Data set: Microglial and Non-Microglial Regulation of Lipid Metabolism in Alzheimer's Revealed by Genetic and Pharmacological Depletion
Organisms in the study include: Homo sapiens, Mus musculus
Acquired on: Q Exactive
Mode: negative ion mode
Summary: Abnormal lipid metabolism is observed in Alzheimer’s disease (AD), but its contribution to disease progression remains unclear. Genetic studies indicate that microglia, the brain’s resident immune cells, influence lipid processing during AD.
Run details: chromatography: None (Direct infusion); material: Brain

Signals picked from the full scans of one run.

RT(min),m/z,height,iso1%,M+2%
0.33,834.568,1.1e5,-,-
0.34,718.528,1.1e5,-,-
0.35,892.641,1.7e5,-,-
0.37,781.531,2.2e5,-,-
0.37,661.531,1.4e5,-,-
0.38,680.437,5.8e5,-,-
0.38,524.275,4.6e5,-,-
0.38,839.559,3.5e5,-,-
0.38,892.483,3.4e5,-,-
0.38,830.517,3.3e5,-,-
0.38,758.485,2.9e5,-,-
0.38,848.492,2.7e5,-,-
0.38,866.542,2.4e5,-,-
0.38,812.513,2.4e5,-,-
0.38,809.503,2.3e5,-,-
0.38,828.482,1.8e5,-,-
0.38,785.504,1.5e5,-,-
0.38,769.566,1.3e5,-,-
0.38,804.468,1.1e5,-,-
0.44,601.513,1.3e6,-,-
0.44,852.501,5.6e5,-,-
0.44,818.523,4.1e5,62,-
0.44,826.487,3.3e5,-,-
0.44,824.495,2.9e5,-,-
0.44,588.500,1.6e5,-,-
0.44,932.491,1.1e5,-,-
0.44,794.543,1.1e7,-,-
0.44,834.525,1.0e7,-,-
0.44,768.527,7.8e6,-,-
0.44,822.574,3.0e6,-,-
0.44,679.435,2.6e6,-,-
0.44,844.558,1.4e6,-,-
0.44,766.567,1.4e6,64,-
0.44,810.518,8.2e5,-,-
0.44,817.531,7.3e5,-,-
0.44,841.530,5.9e5,-,-
0.44,744.431,3.4e5,-,-
0.44,854.496,3.0e5,-,-
0.44,799.559,2.8e5,-,-
0.44,763.548,2.7e5,-,-
0.44,766.392,2.4e5,-,-
0.44,863.561,2.3e5,-,-
0.44,756.587,2.2e5,-,-
0.44,909.545,2.1e5,-,-
0.44,851.634,1.7e5,-,-
0.44,880.532,1.5e5,-,-
0.44,759.489,1.3e5,59,-
0.44,892.577,1.3e5,-,-
0.44,790.592,1.2e5,-,-
0.44,817.611,1.2e5,-,-
0.44,943.503,1.1e5,-,-
0.44,680.507,1.1e5,-,-
0.44,872.633,9.8e4,-,-
0.45,820.621,1.4e5,-,-
0.45,842.929,9.9e4,-,-
0.46,592.946,1.5e5,-,-
0.46,819.546,1.1e5,-,-
0.51,682.474,1.8e5,-,-
0.51,683.590,1.8e5,-,-
0.51,528.306,1.2e5,-,-
0.51,737.532,1.1e5,-,-
0.51,754.493,1.1e5,-,-
0.51,843.627,1.0e5,-,-
0.52,843.527,2.1e5,-,-
0.52,893.486,1.6e5,-,-
0.52,768.455,1.2e5,-,-
0.52,633.501,1.1e5,-,-
0.52,876.525,1.1e5,-,-
0.52,785.486,1.0e5,-,-
0.53,881.514,1.8e5,-,-
0.63,825.498,1.7e5,-,-
0.64,600.509,3.6e6,-,-
0.64,586.494,3.1e6,-,-
0.64,598.494,1.4e6,-,-
0.64,820.559,8.8e5,-,-
0.64,762.561,5.0e5,-,-
0.64,603.509,4.2e5,-,-
0.64,787.526,3.7e5,-,-
0.64,892.483,3.6e5,-,-
0.64,679.503,2.9e5,-,-
0.64,736.390,2.6e5,-,-
0.64,866.652,2.2e5,-,-
0.64,627.376,2.1e5,-,-
0.64,629.544,1.7e5,-,-
0.64,838.624,1.7e5,-,-
0.64,855.500,1.7e5,-,-
0.64,849.495,1.6e5,-,-
0.64,826.576,1.5e5,-,-
0.64,790.592,1.5e5,-,-
0.64,527.444,1.3e5,-,-
0.64,831.546,1.3e5,70,-
0.64,894.480,1.3e5,-,-
0.64,902.598,1.2e5,68,-
0.64,870.925,1.2e5,-,-
0.64,823.523,1.1e5,-,-
0.64,864.614,1.0e5,-,-
0.65,814.549,2.7e5,-,-
0.65,712.436,1.8e5,-,-
0.65,876.525,1.2e5,-,-
0.66,859.519,1.4e5,-,-
0.67,833.514,1.2e5,-,-
0.68,870.553,2.1e5,-,-
0.69,817.574,2.0e5,-,-
0.69,831.521,1.2e5,-,-
0.69,546.311,1.1e5,-,-
0.71,871.558,1.2e5,-,-
0.71,920.608,1.2e5,-,-
0.71,678.431,6.8e6,-,-
0.71,708.434,6.1e6,39,-
0.71,835.528,5.2e6,-,-
0.71,795.546,5.1e6,-,-
0.71,778.510,4.8e6,44,6
0.71,720.515,4.6e6,43,-
0.71,693.467,3.7e6,41,-
0.71,765.564,3.2e6,-,-
0.71,722.449,2.7e6,-,-
0.71,788.540,2.4e6,47,-
0.71,823.577,1.5e6,-,-
0.71,816.527,1.4e6,-,-
0.71,771.527,1.2e6,-,-
0.71,840.526,1.2e6,-,-
0.71,577.438,1.1e6,37,-
0.71,602.506,1.0e6,-,-
0.71,878.598,8.8e5,53,-
0.71,883.529,8.5e5,-,-
0.71,711.434,7.3e5,-,-
0.71,868.558,6.2e5,56,-
0.71,847.640,6.2e5,-,-
0.71,849.637,6.0e5,57,-
0.71,904.614,5.8e5,-,-
0.71,748.522,5.0e5,-,-
0.71,847.658,4.9e5,-,-
0.71,858.517,4.7e5,-,-
0.71,821.562,4.6e5,32,-
0.71,825.574,4.4e5,-,-
0.71,846.553,4.3e5,-,-
0.71,842.542,4.3e5,-,-
0.71,768.563,4.3e5,-,-
0.71,788.518,4.1e5,-,-
0.71,794.562,3.2e5,-,-
0.71,784.501,3.2e5,-,-
0.71,657.519,3.2e5,42,-
0.71,808.499,3.1e5,-,-
0.71,821.541,3.0e5,-,-
0.71,793.595,2.8e5,41,-
0.71,830.542,2.4e5,-,-
0.71,882.526,2.1e5,-,-
0.71,812.533,2.1e5,57,-
0.71,717.523,2.1e5,-,-
0.71,876.619,2.0e5,58,-
0.71,577.448,1.9e5,-,-
0.71,842.622,1.7e5,-,-
0.71,764.555,1.7e5,-,-
0.71,721.499,1.5e5,-,-
0.71,683.467,1.4e5,-,-
0.71,782.563,1.4e5,-,-
0.71,821.625,1.3e5,-,-
0.71,876.665,1.3e5,48,-
0.71,842.586,1.3e5,-,-
0.71,752.546,1.3e5,54,-
0.71,757.590,1.1e5,-,-
0.71,888.663,1.1e5,-,-
0.71,902.516,1.1e5,-,-
0.71,838.536,1.0e5,-,-
0.71,872.589,1.0e5,-,-
0.72,575.441,3.7e6,-,-
0.72,587.497,1.2e6,-,-
0.72,588.490,9.2e5,39,10
0.72,797.561,8.0e5,-,-
0.72,845.561,7.5e5,-,-
0.72,659.535,5.4e5,-,-
0.72,600.492,4.1e5,-,-
0.72,760.510,4.0e5,-,-
0.72,682.587,3.8e5,-,-
0.72,567.433,3.6e5,-,-
0.72,629.488,3.0e5,42,-
0.72,832.639,2.0e5,-,-
0.72,737.486,2.0e5,-,-
0.72,865.497,2.0e5,-,-
0.72,793.530,1.8e5,-,-
0.72,818.542,1.8e5,-,-
0.72,769.498,1.7e5,-,-
0.72,739.506,1.6e5,-,-
0.72,827.491,1.6e5,-,-
0.72,602.516,1.6e5,-,-
0.72,603.473,1.5e5,-,-
0.72,908.636,1.4e5,-,-
0.72,910.548,1.4e5,-,-
0.72,630.537,1.4e5,-,-
0.72,782.524,1.3e5,-,-
0.72,641.524,1.2e5,-,-
0.72,632.507,1.2e5,-,-
0.72,709.940,1.2e5,-,-
0.72,737.393,1.2e5,-,-
0.72,684.583,1.1e5,-,-
0.72,870.924,1.1e5,-,-
0.79,599.497,5.2e5,-,-
0.79,806.586,5.1e5,-,-
0.79,837.533,4.1e5,-,-
0.79,854.930,2.1e5,-,-
0.79,820.929,2.1e5,-,-
0.79,761.513,1.8e5,-,-
0.79,780.564,1.6e5,-,-
0.79,848.590,1.3e5,43,-
0.79,746.428,1.2e5,-,-
0.80,798.555,3.9e5,-,-
0.80,816.571,3.8e5,-,-
0.80,843.546,2.5e5,-,-
0.80,847.558,2.4e5,-,-
0.80,768.389,1.9e5,-,-
0.80,800.477,1.6e5,-,-
0.80,867.545,1.3e5,-,-
0.80,765.537,1.2e5,-,-
0.80,934.937,1.1e5,-,-
0.81,628.540,3.4e5,-,-
0.83,837.637,2.5e5,-,-
0.83,781.556,1.0e5,-,-
0.85,702.542,9.8e4,-,-
0.86,908.920,1.3e5,-,-
0.87,749.529,3.2e5,-,-
0.87,725.934,1.2e5,62,-
0.88,568.436,1.7e5,-,-
0.88,880.608,1.2e5,50,-
0.91,798.554,4.1e5,-,-
0.91,781.512,1.2e5,-,-
0.92,822.537,2.2e5,-,-
0.92,542.949,1.6e5,-,-
0.92,692.939,1.4e5,-,-
0.92,509.953,1.8e5,-,-
0.92,833.643,1.1e5,-,-
0.92,631.485,9.8e4,-,-
0.93,752.555,1.0e5,-,-
0.94,780.514,2.6e5,-,-
0.96,681.440,1.2e5,-,-
0.97,886.548,2.9e6,-,-
0.97,784.483,1.6e5,-,-
0.97,763.522,1.6e5,-,-
0.97,806.565,1.5e5,-,-
0.97,854.516,1.3e5,-,-
0.97,876.583,1.2e5,60,-
0.99,864.564,1.3e5,-,-
1.00,892.641,2.3e5,-,-
1.00,559.950,1.9e5,-,-
1.00,861.592,1.6e5,-,-
1.07,888.554,2.0e5,-,-
1.07,625.941,1.3e5,-,-
1.08,565.436,1.3e6,40,8
1.08,857.514,9.5e5,-,-
1.08,778.556,5.8e5,-,-
1.08,884.533,4.7e5,-,-
1.08,695.473,4.2e5,-,-
1.08,798.555,4.2e5,-,-
1.08,832.603,4.1e5,-,-
1.08,848.492,3.2e5,-,-
1.08,766.392,2.4e5,-,-
1.08,954.923,2.4e5,-,-
1.08,601.495,2.3e5,-,-
1.08,683.590,2.0e5,-,-
1.08,659.943,1.8e5,-,-
1.08,858.618,1.7e5,-,-
1.08,828.483,1.5e5,47,-
1.08,820.482,1.5e5,-,-
1.08,870.924,1.4e5,-,-
1.08,795.530,1.3e5,-,-
1.08,556.314,1.2e5,-,-
1.08,886.919,1.2e5,-,-
1.08,823.523,1.2e5,-,-
1.08,778.474,1.2e5,-,-
1.08,825.928,1.2e5,-,-
1.08,734.530,1.1e5,-,-
1.08,826.936,1.0e5,-,-
1.08,793.554,1.0e5,-,-
1.08,876.932,1.0e5,-,-
1.09,576.445,1.3e6,-,-
1.09,776.553,2.5e5,-,-
1.09,720.936,1.4e5,-,-
1.10,986.912,2.8e5,-,-
1.10,654.944,1.7e5,-,-
1.10,926.928,1.3e5,-,-
1.10,675.938,1.0e5,66,-
1.10,659.517,1.0e5,-,-
1.11,860.589,2.4e5,-,-
1.14,892.612,1.6e5,-,-
1.15,820.929,2.1e5,-,-
1.15,854.930,1.8e5,-,-
1.15,887.606,1.7e5,-,-
1.15,926.928,1.5e5,-,-
1.15,976.925,1.0e5,-,-
1.15,604.947,1.0e5,-,-
1.17,692.939,1.8e5,-,-
1.17,854.516,1.2e5,50,-
1.17,819.547,1.2e5,-,-
1.18,920.922,3.4e5,24,-
1.18,500.959,1.9e5,-,-
1.18,960.930,1.0e5,-,-
1.19,820.849,1.0e5,-,-
1.19,554.951,1.5e5,-,-
1.20,854.496,2.5e5,-,-
1.20,736.390,2.1e5,-,-
1.20,742.936,1.6e5,-,-
1.20,934.937,1.3e5,-,-
1.20,902.598,1.2e5,-,-
1.20,942.922,1.2e5,-,-
1.20,576.951,1.2e5,-,-
1.20,684.583,1.2e5,52,-
1.23,828.483,1.6e5,-,-
1.23,792.933,1.4e5,-,-
1.23,860.937,1.0e5,-,-
1.24,818.543,2.0e5,-,-
1.25,609.946,1.8e5,-,-
1.26,893.486,1.5e5,-,-
1.26,709.940,1.1e5,-,-
1.27,839.635,1.1e5,-,-
1.28,526.954,1.4e5,-,-
1.28,725.934,1.1e5,-,-
1.29,754.937,1.9e5,-,-
1.29,625.941,1.0e5,-,-
1.29,868.946,1.0e5,-,-
1.30,592.946,1.8e5,-,-
1.30,775.931,1.1e5,-,-
1.30,852.838,1.1e5,-,-
1.31,986.833,1.5e6,18,-
1.31,952.831,4.9e5,21,-
1.31,886.840,3.7e5,-,-
1.31,920.842,3.2e5,-,-
1.31,848.492,2.4e5,-,-
1.31,954.923,2.4e5,-,-
1.31,642.942,2.0e5,-,-
1.31,892.925,1.8e5,-,-
1.31,992.919,1.7e5,-,-
1.31,842.929,1.6e5,-,-
1.31,968.939,1.4e5,-,-
1.31,894.573,1.1e5,-,-
1.43,756.587,1.8e5,-,-
1.43,892.613,1.4e5,-,-
1.44,864.565,9.9e4,-,-
1.45,745.554,2.3e5,26,-
1.45,767.516,2.3e5,-,-
1.45,799.484,2.2e5,-,-
1.45,909.544,2.1e5,-,-
1.45,795.566,1.3e5,-,-
1.45,823.540,1.2e5,-,-
1.45,793.555,1.2e5,-,-
1.45,794.598,1.1e5,-,-
1.45,833.514,1.1e5,-,-
1.45,765.536,1.1e5,-,-
1.45,813.517,1.1e5,-,-
1.45,500.275,1.1e5,-,-
1.46,725.449,3.6e5,-,-
1.46,787.527,3.5e5,-,-
1.46,865.497,1.9e5,-,-
1.46,876.619,1.7e5,58,-
1.46,888.554,1.6e5,-,-
1.46,763.565,1.6e5,-,-
1.46,859.520,1.4e5,-,-
1.46,813.538,1.2e5,-,-
1.46,848.590,1.1e5,38,-
1.46,769.566,1.1e5,-,-
1.46,850.567,1.2e5,56,-
1.47,793.530,1.8e5,-,-
1.47,832.509,1.6e5,-,-
1.48,798.554,3.8e5,-,-
1.48,530.299,2.5e5,-,-
1.48,779.575,2.3e5,-,-
1.48,592.946,1.8e5,-,-
1.48,737.505,1.5e5,-,-
1.48,850.605,1.4e5,60,-
1.48,821.625,1.1e5,-,-
1.48,842.586,1.1e5,132,-
1.49,788.518,3.6e5,-,-
1.49,763.548,2.6e5,-,-
1.49,749.529,2.6e5,-,-
1.49,854.930,1.9e5,-,-
1.49,827.490,1.4e5,-,-
1.49,768.388,1.4e5,40,-
1.49,775.931,1.4e5,66,-
1.49,792.933,1.3e5,-,-
1.49,737.486,1.3e5,-,-
1.49,867.545,1.1e5,-,-
1.49,834.574,1.1e5,-,-
1.50,723.514,8.1e5,-,-
1.50,817.531,7.5e5,19,40
1.50,782.486,5.3e5,43,27
1.50,798.480,5.1e5,-,-
1.50,825.574,5.1e5,25,-
1.50,524.275,4.3e5,-,-
1.50,681.470,4.2e5,42,-
1.50,886.840,3.9e5,-,-
1.50,764.533,3.8e5,-,-
1.50,629.488,3.5e5,37,25
1.50,779.559,3.1e5,51,25
1.50,752.496,3.0e5,-,-
1.50,920.921,2.9e5,-,-
1.50,808.500,2.7e5,69,-
1.50,743.539,2.4e5,-,-
1.50,807.590,2.3e5,-,-
1.50,717.523,2.2e5,-,-
1.50,736.390,2.1e5,-,-
1.50,812.513,2.0e5,-,-
1.50,986.912,2.0e5,-,-
